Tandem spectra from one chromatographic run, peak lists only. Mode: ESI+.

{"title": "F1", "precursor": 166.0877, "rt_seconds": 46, "MZ": [84.9591, 107.0501, 120.0809, 121.0845, 129.9607, 149.0581, 162.0073, 166.0865], "relInt": [2, 3, 82, 6, 2, 5, 7, 100]}

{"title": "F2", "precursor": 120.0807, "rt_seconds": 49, "MZ": [93.0678, 103.0564, 120.0802], "relInt": [3, 12, 100]}

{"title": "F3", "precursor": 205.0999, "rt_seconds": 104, "MZ": [82.9430, 141.9996, 146.0605, 147.0478, 159.0907, 170.0606, 175.1036, 176.9760, 186.9545, 188.0384, 188.0711, 205.0963], "relInt": [6, 6, 11, 13, 9, 11, 6, 5, 5, 12, 100, 54]}

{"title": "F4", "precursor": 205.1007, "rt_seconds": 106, "MZ": [111.0459, 144.0825, 146.0562, 146.0738, 147.0639, 148.0625, 159.0939, 188.0322, 188.0686, 189.0741, 205.0977], "relInt": [3, 5, 3, 4, 3, 2, 10, 3, 100, 12, 21]}

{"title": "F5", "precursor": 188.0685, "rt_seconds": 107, "MZ": [117.0685, 143.0741, 146.0587, 170.0607, 177.9768, 182.9811, 184.1198, 188.0699], "relInt": [11, 18, 27, 12, 9, 4, 10, 100]}

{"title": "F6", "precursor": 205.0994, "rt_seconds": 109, "MZ": [146.0607, 147.0608, 159.0928, 188.0712, 189.0749, 205.0956], "relInt": [10, 4, 10, 100, 13, 19]}

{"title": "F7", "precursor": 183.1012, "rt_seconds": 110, "MZ": [113.9606, 124.0503, 159.9670, 160.0028, 165.0945, 170.9644, 177.9809, 183.0988], "relInt": [10, 5, 30, 2, 8, 6, 14, 100]}

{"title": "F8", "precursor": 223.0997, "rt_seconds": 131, "MZ": [133.0840, 197.1250, 198.9577], "relInt": [98, 29, 100]}

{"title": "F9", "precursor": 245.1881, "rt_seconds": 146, "MZ": [86.0976, 87.1007, 95.0435, 101.0588, 109.0636, 170.1291, 199.1798, 211.1367, 229.1321, 245.1859], "relInt": [15, 10, 15, 11, 14, 14, 8, 14, 5, 100]}

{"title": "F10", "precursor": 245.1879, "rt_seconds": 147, "MZ": [86.0726, 86.0945, 99.0392, 100.1120, 153.0913, 185.1019, 198.1222, 245.1887], "relInt": [19, 29, 22, 18, 17, 6, 19, 100]}

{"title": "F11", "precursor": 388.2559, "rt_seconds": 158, "MZ": [89.0589, 177.1088, 208.1391, 221.1411, 225.1532, 243.1261, 281.1141, 281.1605, 329.0850, 342.3365, 347.1377, 371.2223, 372.2289, 372.2520, 388.2511], "relInt": [46, 15, 14, 12, 23, 13, 18, 7, 23, 5, 5, 100, 18, 26, 79]}

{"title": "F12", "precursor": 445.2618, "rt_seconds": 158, "MZ": [187.1050, 188.1078, 193.0825, 196.1265, 207.1003, 250.1416, 265.1418, 266.1517, 287.1569, 357.2075, 402.0125, 421.1036], "relInt": [15, 7, 16, 15, 15, 17, 100, 14, 11, 9, 12, 16]}

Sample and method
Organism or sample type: Homo sapiens
Instrument: maXis
Preparation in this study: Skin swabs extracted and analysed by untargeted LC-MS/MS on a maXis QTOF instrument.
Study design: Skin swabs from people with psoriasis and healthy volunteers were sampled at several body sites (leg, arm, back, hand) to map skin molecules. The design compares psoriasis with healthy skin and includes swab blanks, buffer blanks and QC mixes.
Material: skin swab
Clinical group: psoriasis
Data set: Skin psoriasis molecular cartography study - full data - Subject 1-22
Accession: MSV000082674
